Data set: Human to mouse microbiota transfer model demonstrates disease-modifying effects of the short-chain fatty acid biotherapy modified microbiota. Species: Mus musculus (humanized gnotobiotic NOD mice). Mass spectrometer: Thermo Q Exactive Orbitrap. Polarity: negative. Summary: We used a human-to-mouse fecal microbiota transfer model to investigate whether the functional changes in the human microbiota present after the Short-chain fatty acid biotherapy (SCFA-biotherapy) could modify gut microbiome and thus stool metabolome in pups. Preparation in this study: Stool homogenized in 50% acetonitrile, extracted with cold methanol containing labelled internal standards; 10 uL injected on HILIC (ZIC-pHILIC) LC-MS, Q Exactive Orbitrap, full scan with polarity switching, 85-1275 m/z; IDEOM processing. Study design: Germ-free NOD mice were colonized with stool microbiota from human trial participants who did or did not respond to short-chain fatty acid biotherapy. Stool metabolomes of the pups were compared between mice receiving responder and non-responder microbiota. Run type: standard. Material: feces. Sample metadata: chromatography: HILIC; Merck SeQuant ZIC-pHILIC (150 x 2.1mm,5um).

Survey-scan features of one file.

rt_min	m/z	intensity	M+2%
13.27	410.3675	3.3e4	-
13.27	171.0663	3.0e4	-
13.28	439.8457	9.6e4	-
13.28	515.8304	5.2e4	-
13.28	250.1447	2.8e4	-
13.30	398.8628	5.2e4	-
13.30	738.7586	3.6e4	-
13.31	902.6797	3.4e4	-
13.31	160.9358	3.1e4	-
13.31	760.7403	2.9e4	-
13.33	698.7419	4.5e4	-
13.33	709.7347	3.9e4	-
13.33	337.3899	3.7e4	-
13.36	545.8105	8.9e4	-
13.36	651.7750	6.7e4	-
13.36	415.3477	4.5e4	-
13.36	618.7995	4.2e4	-
13.36	615.7814	4.0e4	-
13.38	595.7842	5.7e4	-
13.38	776.7193	3.9e4	-
13.38	140.0717	3.4e4	-
13.39	679.7597	6.8e4	-
13.39	320.9022	3.7e4	-
13.39	251.4214	3.1e4	-
13.39	329.8828	3.0e4	-
13.41	807.7121	3.4e4	-
13.41	671.7696	3.2e4	-
13.42	163.0248	1.0e5	-
13.42	425.8424	9.4e4	-
13.42	802.7336	4.2e4	-
13.42	630.7830	2.9e4	-
13.44	940.6444	3.6e4	-
13.44	720.7324	3.5e4	-
13.46	292.9120	6.6e4	-
13.46	568.8158	5.2e4	-
13.46	646.7730	5.1e4	-
13.46	701.7486	5.1e4	-
13.46	398.8641	4.7e4	-
13.46	537.8264	4.3e4	-
13.46	357.8846	3.4e4	-
13.47	337.8883	4.0e4	-
13.47	304.9025	3.6e4	-
13.47	348.8877	3.5e4	-
13.49	365.8736	4.5e4	-
13.49	304.4036	4.1e4	-
13.49	687.7475	3.7e4	-
13.49	671.7754	3.0e4	-
13.50	365.3748	5.7e4	-
13.50	345.8796	5.0e4	-
13.50	410.3675	3.5e4	-
13.52	212.0412	5.5e4	-
13.52	334.3813	3.1e4	-
13.54	100.9786	3.9e4	-
13.54	788.7294	3.2e4	-
13.55	149.0455	1.3e5	-
13.55	531.8088	6.7e4	-
13.55	280.9037	5.0e4	-
13.55	613.7995	3.6e4	-
13.55	415.8449	3.1e4	-
13.57	634.7641	3.0e4	-
13.58	292.8967	3.1e4	-
13.60	354.3768	4.5e4	-
13.60	578.7733	2.9e4	-
13.61	648.7665	6.1e4	-
13.61	407.8582	3.3e4	-
13.61	297.8862	2.9e4	-
13.63	782.7166	4.9e4	-
13.63	762.7155	4.2e4	-
13.63	312.3932	4.1e4	-
13.65	292.3971	6.6e4	-
13.65	512.8215	6.4e4	-
13.65	283.9066	6.3e4	-
13.65	858.6977	4.8e4	-
13.65	714.7463	3.0e4	-
13.66	618.7892	3.4e4	-
13.68	143.0349	1.3e5	-
13.69	501.8186	4.4e4	-
13.69	841.7086	3.7e4	-
13.71	309.3845	3.1e4	-
13.71	140.9337	2.9e4	-
13.73	478.8306	7.3e4	-
13.73	774.7301	4.5e4	-
13.73	565.8045	4.5e4	-
13.73	729.7317	4.3e4	-
13.73	521.8102	2.9e4	-
13.74	406.8587	9.7e4	-
13.74	757.7343	3.1e4	-
13.76	573.7932	9.8e4	-
13.76	100.9787	5.0e4	-
13.77	684.7396	4.1e4	-
13.77	614.7648	4.0e4	-
13.77	462.8701	3.7e4	-
13.77	493.3280	3.2e4	-
13.79	320.9012	3.2e4	-
13.79	838.7056	3.2e4	-
13.79	782.7149	3.1e4	-
13.79	1030.6350	3.0e4	-
13.79	141.9663	2.9e4	-
13.80	553.7971	1.1e5	-
13.80	345.8804	3.6e4	-
